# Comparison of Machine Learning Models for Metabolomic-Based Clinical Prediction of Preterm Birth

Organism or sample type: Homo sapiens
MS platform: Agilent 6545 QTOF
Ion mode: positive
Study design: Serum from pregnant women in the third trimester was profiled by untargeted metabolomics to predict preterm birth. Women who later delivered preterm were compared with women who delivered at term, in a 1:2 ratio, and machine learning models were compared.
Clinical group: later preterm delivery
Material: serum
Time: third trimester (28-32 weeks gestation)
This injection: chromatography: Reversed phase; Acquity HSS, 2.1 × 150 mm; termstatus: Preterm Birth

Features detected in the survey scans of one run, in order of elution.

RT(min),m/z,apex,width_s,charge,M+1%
10.35,621.415,1.2e3,5,1,36
10.36,438.296,1.6e3,4,1,28
10.36,446.608,1.1e3,12,-,-
10.36,178.088,1.0e3,4,-,-
10.37,658.417,5.2e3,13,2,69
10.37,235.168,4.8e3,4,1,14
10.37,524.657,1.3e3,14,3,87
10.37,329.207,1.3e3,15,-,-
10.38,517.355,4.0e3,13,-,-
10.38,577.391,1.9e3,3,1,39
10.38,331.187,2.9e3,3,1,19
10.38,655.939,2.6e3,14,-,-
10.38,523.005,9.9e2,13,-,-
10.38,399.173,8.3e2,3,-,-
10.39,194.593,2.0e3,4,2,27
10.39,399.780,1.2e3,13,-,-
10.39,249.184,1.3e3,4,-,-
10.40,528.408,1.1e3,4,-,-
10.40,367.244,8.2e2,3,-,-
10.40,285.152,3.8e3,4,2,32
10.40,533.364,3.5e3,4,1,30
10.41,576.409,3.7e3,3,-,-
10.41,513.340,3.5e3,3,1,28
10.41,577.405,1.4e3,3,-,-
10.41,514.375,9.6e2,11,-,-
10.41,294.139,9.1e2,3,2,37
10.42,569.300,2.3e3,3,1,24
10.42,575.315,2.1e3,3,1,29
10.42,545.826,9.7e2,3,-,-
10.42,289.640,3.5e3,6,2,36
10.42,104.106,2.9e3,6,-,-
10.42,484.382,1.8e3,4,1,21
10.42,288.640,1.2e3,5,2,36
10.42,606.306,1.0e3,7,1,34
10.43,489.338,4.9e3,4,1,20
10.43,776.571,2.2e3,10,-,-
10.43,612.323,1.8e3,4,-,-
10.43,290.638,1.6e3,6,2,38
10.43,291.192,1.1e3,4,-,-
10.44,402.759,3.0e3,14,-,-
10.44,482.358,1.8e3,6,1,26
10.44,440.356,1.2e3,4,1,27
10.44,629.312,1.1e3,5,1,36
10.44,247.226,8.8e2,4,-,-
10.44,625.412,8.7e2,9,2,59
10.44,633.926,3.2e3,13,2,81
10.44,550.315,1.4e3,5,2,44
10.44,517.856,1.3e3,13,-,-
10.45,140.068,3.1e3,6,-,-
10.45,508.842,1.3e3,12,-,-
10.45,308.278,8.4e2,5,-,-
10.45,396.330,8.4e2,5,-,-
10.46,451.228,1.7e3,3,-,-
10.46,480.343,1.7e3,5,-,-
10.46,623.299,1.6e3,7,-,-
10.46,753.477,9.4e2,13,1,45
10.46,352.304,8.5e2,5,-,-
10.46,533.148,8.2e2,4,-,-
10.47,508.337,2.5e3,14,-,-
10.47,637.407,1.7e3,13,-,-
10.47,291.252,8.4e2,4,-,-
10.48,509.981,1.5e3,16,3,102
10.49,545.377,1.0e3,3,1,34
10.49,713.442,8.9e2,4,1,36
10.50,203.106,2.6e3,4,1,14
10.50,486.327,2.1e3,13,-,-
10.50,504.345,1.4e3,7,-,-
10.50,731.966,1.1e3,13,-,-
10.50,161.096,5.9e3,3,1,11
10.50,459.294,4.6e3,3,1,22
10.50,971.646,1.4e3,11,1,44
10.50,603.399,1.1e3,14,2,65
10.50,178.580,1.0e3,4,-,-
10.50,508.663,8.5e2,15,-,-
10.50,175.111,7.9e2,4,-,-
10.51,315.135,6.0e3,4,1,16
10.51,575.332,4.6e3,4,1,33
10.51,277.179,2.5e3,4,1,17
10.51,199.093,2.0e3,4,2,25
10.51,57.069,1.6e3,4,-,-
10.51,503.257,1.1e3,4,-,-
10.51,318.062,9.8e2,4,-,-
10.51,300.089,9.6e2,4,-,-
10.51,367.148,8.0e2,5,-,-
10.51,331.223,8.0e2,7,-,-
10.51,249.124,2.2e3,4,-,-
10.51,259.063,1.1e3,4,-,-
10.52,669.417,1.2e3,4,1,43
10.53,486.829,1.2e3,13,-,-
10.53,493.988,1.1e3,12,-,-
10.53,728.986,9.1e2,13,-,-
10.53,498.321,2.8e3,12,-,-
10.53,542.424,1.0e3,8,-,-
10.54,614.893,6.5e3,12,-,-
10.54,611.913,4.4e3,13,1,23
10.54,495.843,1.1e3,12,-,-
10.54,492.361,9.3e2,14,2,56
10.54,547.380,5.7e3,8,-,-
10.54,625.393,1.8e3,4,1,34
10.55,495.341,4.1e3,13,-,-
